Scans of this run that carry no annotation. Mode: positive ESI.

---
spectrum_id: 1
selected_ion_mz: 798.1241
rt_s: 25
MZ: [115.0543,132.0832,160.0761,161.0799,162.0842,177.1020,178.1037,622.0267,623.0278]
height: [0.01,0.01,1.00,0.14,0.02,0.17,0.03,0.20,0.03]

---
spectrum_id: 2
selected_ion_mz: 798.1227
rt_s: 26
MZ: [160.0754,161.0786,177.1003,622.0269,623.0386]
height: [1.00,0.13,0.12,0.18,0.03]

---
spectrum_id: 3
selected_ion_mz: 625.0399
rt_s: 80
MZ: [331.9525,393.9708,413.9761,415.9731,455.9848,475.9926,477.9883,540.0064,541.0070,558.0156,622.0286,623.0316]
height: [0.01,0.03,0.01,0.02,0.02,0.02,0.04,0.12,0.01,0.04,1.00,0.17]

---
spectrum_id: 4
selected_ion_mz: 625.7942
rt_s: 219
MZ: [289.9460,351.9620,393.9716,413.9762,415.9762,455.9873,475.9949,476.9957,477.9917,478.9904,540.0054,541.0063,542.0113,558.0142,559.0186,622.0283,623.0325,624.0306]
height: [0.03,0.02,0.04,0.03,0.02,0.03,0.03,0.02,0.06,0.04,0.11,0.11,0.02,0.05,0.05,0.51,1.00,0.17]

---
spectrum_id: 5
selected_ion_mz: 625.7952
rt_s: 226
MZ: [331.9525,351.9657,353.9540,393.9699,413.9769,455.9877,475.9914,476.9933,477.9877,478.9897,540.0062,541.0114,558.0178,559.0196,616.7888,622.0285,623.0319,624.0325]
height: [0.03,0.02,0.02,0.04,0.02,0.03,0.04,0.02,0.05,0.03,0.12,0.09,0.04,0.05,0.02,0.57,1.00,0.18]

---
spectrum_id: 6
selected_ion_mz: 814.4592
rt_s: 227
MZ: [135.0804,147.0816,149.0960,255.2102,256.2154,273.2206,435.2752,436.2789,545.3453,557.3489,574.3724,575.3785,605.3704,606.3726,607.3777,634.3993,635.3942,814.4556]
height: [0.41,0.20,0.09,0.51,0.08,0.12,0.57,0.19,0.15,0.23,1.00,0.43,0.83,0.35,0.10,0.26,0.16,0.09]

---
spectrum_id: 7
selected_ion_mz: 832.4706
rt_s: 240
MZ: [435.2737,545.3515,574.3805,575.3719,592.3823,593.3886,634.3981,635.3858,652.4126,754.4364,755.4388,756.4370,757.4502,814.4597,815.4623,816.4672]
height: [0.08,0.08,0.29,0.07,0.30,0.09,0.20,0.08,0.07,0.93,0.43,0.13,0.05,1.00,0.64,0.14]

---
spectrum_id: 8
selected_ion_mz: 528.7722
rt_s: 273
MZ: [115.0396,145.0538,161.1381,255.2103,416.3537,417.3595,447.7450,457.2067,519.7692,520.2691,520.7680,528.7732]
height: [0.10,0.05,0.05,0.12,0.27,0.05,0.05,0.10,0.11,0.10,0.11,1.00]

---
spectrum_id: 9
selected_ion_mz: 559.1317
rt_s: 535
MZ: [223.0652,224.0618,299.0615,301.0617,357.0661,559.1315]
height: [0.02,0.03,0.04,0.04,0.04,1.00]

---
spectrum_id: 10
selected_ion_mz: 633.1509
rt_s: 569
MZ: [633.0592,633.1507]
height: [0.03,1.00]

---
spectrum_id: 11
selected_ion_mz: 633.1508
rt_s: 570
MZ: [223.0602,224.0672,225.0413,268.0086,285.0129,286.0117,299.0677,300.0726,301.0602,355.0729,356.0728,357.0710,361.0286,633.1501]
height: [0.02,0.01,0.03,0.01,0.03,0.01,0.02,0.01,0.03,0.02,0.02,0.06,0.02,1.00]

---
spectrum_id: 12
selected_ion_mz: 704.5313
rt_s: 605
MZ: [83.0852,95.0850,148.9975,155.0112,183.0413,223.0614,239.2363,299.0588,313.2759,337.2690,339.2925,575.5066,576.5048,577.5201,578.5211,579.5302,603.5300,701.5076]
height: [0.05,0.06,0.08,0.10,0.16,0.05,0.11,0.05,0.12,0.06,0.05,0.50,0.23,1.00,0.44,0.10,0.05,0.05]

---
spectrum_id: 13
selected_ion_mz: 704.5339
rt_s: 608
MZ: [81.0695,97.0998,123.1178,150.9998,155.0109,183.0477,239.2384,247.2445,265.2497,313.2719,337.2755,339.2877,575.4999,576.5029,577.5189,578.5220,579.5269]
height: [0.09,0.05,0.05,0.04,0.05,0.05,0.09,0.04,0.07,0.14,0.04,0.07,0.58,0.30,1.00,0.43,0.13]

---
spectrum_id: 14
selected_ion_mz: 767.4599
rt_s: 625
MZ: [323.1955,325.2130,331.2667,467.2509,489.2402,645.5469,767.4625]
height: [0.09,0.10,0.05,0.05,0.05,0.06,1.00]

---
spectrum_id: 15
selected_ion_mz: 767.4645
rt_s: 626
MZ: [325.2122,487.2189,489.2376,631.5612,645.5497,764.5159,765.5437,767.4616]
height: [0.23,0.11,0.10,0.07,0.05,0.05,0.06,1.00]

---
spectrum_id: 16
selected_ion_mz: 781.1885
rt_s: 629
MZ: [86.0959,124.9992,146.9816,167.0519,184.0739,185.0756,355.0715,356.0706,357.0636,373.1003,595.4655,597.4894,719.4551,721.4788,722.4784,723.4878,778.5385,781.1865]
height: [0.03,0.04,0.05,0.02,1.00,0.04,0.04,0.03,0.03,0.03,0.04,0.02,0.03,0.06,0.02,0.02,0.05,0.77]

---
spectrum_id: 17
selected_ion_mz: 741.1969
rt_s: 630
MZ: [148.9970,164.0115,167.0075,263.2335,299.0618,342.7735,461.2066,465.2383,467.2548,576.5206,597.4868,598.4941,601.5174,619.4706,620.4730,695.4635,738.5089,739.5004]
height: [1.00,0.07,0.16,0.12,0.11,0.08,0.07,0.09,0.14,0.08,0.80,0.21,0.09,0.88,0.21,0.11,0.12,0.12]

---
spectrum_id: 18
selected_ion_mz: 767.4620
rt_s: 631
MZ: [170.9767,323.1962,325.2136,331.2687,465.2397,467.2568,487.2226,488.2216,489.2305,645.5430,765.5200,767.4610]
height: [0.04,0.09,0.09,0.03,0.05,0.03,0.06,0.03,0.07,0.03,0.03,1.00]

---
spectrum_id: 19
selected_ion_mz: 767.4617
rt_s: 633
MZ: [124.9376,170.9815,323.1987,325.2113,465.2381,467.2506,487.2225,488.2171,489.2365,631.5630,765.5136,767.4593]
height: [0.02,0.05,0.06,0.10,0.05,0.05,0.06,0.02,0.06,0.02,0.02,1.00]

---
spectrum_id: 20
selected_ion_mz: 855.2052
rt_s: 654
MZ: [167.0551,225.0477,285.0117,299.0672,300.0562,301.0568,355.0704,356.0725,357.0724,359.0291,360.0291,361.0308,372.1025,429.0894,431.0897,721.4866,853.5930,855.2054]
height: [0.03,0.03,0.03,0.05,0.02,0.03,0.12,0.06,0.06,0.07,0.03,0.03,0.03,0.03,0.03,0.04,0.04,1.00]

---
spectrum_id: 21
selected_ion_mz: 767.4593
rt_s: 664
MZ: [170.9798,226.9465,323.1977,325.2164,333.2755,465.2409,467.2539,487.2246,489.2343,767.4587]
height: [0.03,0.04,0.06,0.05,0.03,0.05,0.06,0.06,0.11,1.00]

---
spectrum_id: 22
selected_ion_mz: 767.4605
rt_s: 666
MZ: [80.9503,170.9803,206.8921,323.1982,325.2123,333.2841,465.2396,467.2506,487.2262,489.2344,645.5460,767.4591]
height: [0.04,0.08,0.04,0.09,0.08,0.03,0.08,0.04,0.10,0.12,0.03,1.00]

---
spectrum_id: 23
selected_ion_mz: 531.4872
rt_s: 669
MZ: [80.9470,208.8893,531.4864]
height: [0.03,0.02,1.00]

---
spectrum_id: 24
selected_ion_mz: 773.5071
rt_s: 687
MZ: [170.9820,216.9218,226.9508,325.2112,329.2398,333.2798,467.2500,489.2403,493.2658,645.5444,769.4756,770.5068,771.4904,773.5068]
height: [0.04,0.08,0.06,0.05,0.05,0.06,0.07,0.06,0.06,0.06,0.04,0.06,0.11,1.00]

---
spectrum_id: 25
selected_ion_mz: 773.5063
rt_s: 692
MZ: [216.9236,218.9238,226.9573,317.8729,325.2121,329.2463,333.2788,467.2555,489.2364,490.2334,493.2689,645.5434,706.6348,707.6418,770.4809,771.4990,773.5070]
height: [0.07,0.04,0.05,0.05,0.06,0.06,0.04,0.09,0.12,0.05,0.04,0.08,0.06,0.04,0.05,0.08,1.00]

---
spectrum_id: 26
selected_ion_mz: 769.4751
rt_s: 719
MZ: [158.9655,170.9840,216.9181,226.9539,317.8782,323.1898,325.2127,467.2504,468.2618,489.2425,490.2334,766.5120,767.4556,769.4753]
height: [0.07,0.06,0.07,0.16,0.08,0.05,0.19,0.13,0.06,0.14,0.07,0.06,0.37,1.00]

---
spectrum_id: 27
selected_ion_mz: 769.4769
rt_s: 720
MZ: [226.9533,325.2118,326.2133,467.2508,489.2341,490.2387,767.4585,769.4766]
height: [0.05,0.23,0.06,0.17,0.20,0.06,0.23,1.00]

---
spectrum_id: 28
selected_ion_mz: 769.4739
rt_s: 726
MZ: [158.9654,170.9785,211.0124,226.9483,311.8832,325.2125,326.2175,329.2475,467.2558,468.2616,489.2318,490.2405,645.5504,767.4571,769.4758]
height: [0.03,0.09,0.03,0.03,0.02,0.23,0.03,0.03,0.10,0.03,0.15,0.04,0.03,0.12,1.00]

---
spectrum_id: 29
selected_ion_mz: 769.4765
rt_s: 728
MZ: [170.9806,226.9507,295.8952,325.2130,329.2406,467.2576,468.2555,489.2343,490.2368,767.4602,769.4739]
height: [0.08,0.06,0.02,0.19,0.04,0.14,0.04,0.20,0.03,0.12,1.00]

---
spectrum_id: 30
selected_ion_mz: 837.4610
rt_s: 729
MZ: [226.9491,325.2098,326.2117,467.2500,489.2320,767.4637,769.4740,770.4824,771.4951,773.5049,774.5117]
height: [0.07,0.09,0.05,0.05,0.05,0.07,1.00,0.44,0.10,0.39,0.15]

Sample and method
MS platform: maXis
Run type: blank
Method: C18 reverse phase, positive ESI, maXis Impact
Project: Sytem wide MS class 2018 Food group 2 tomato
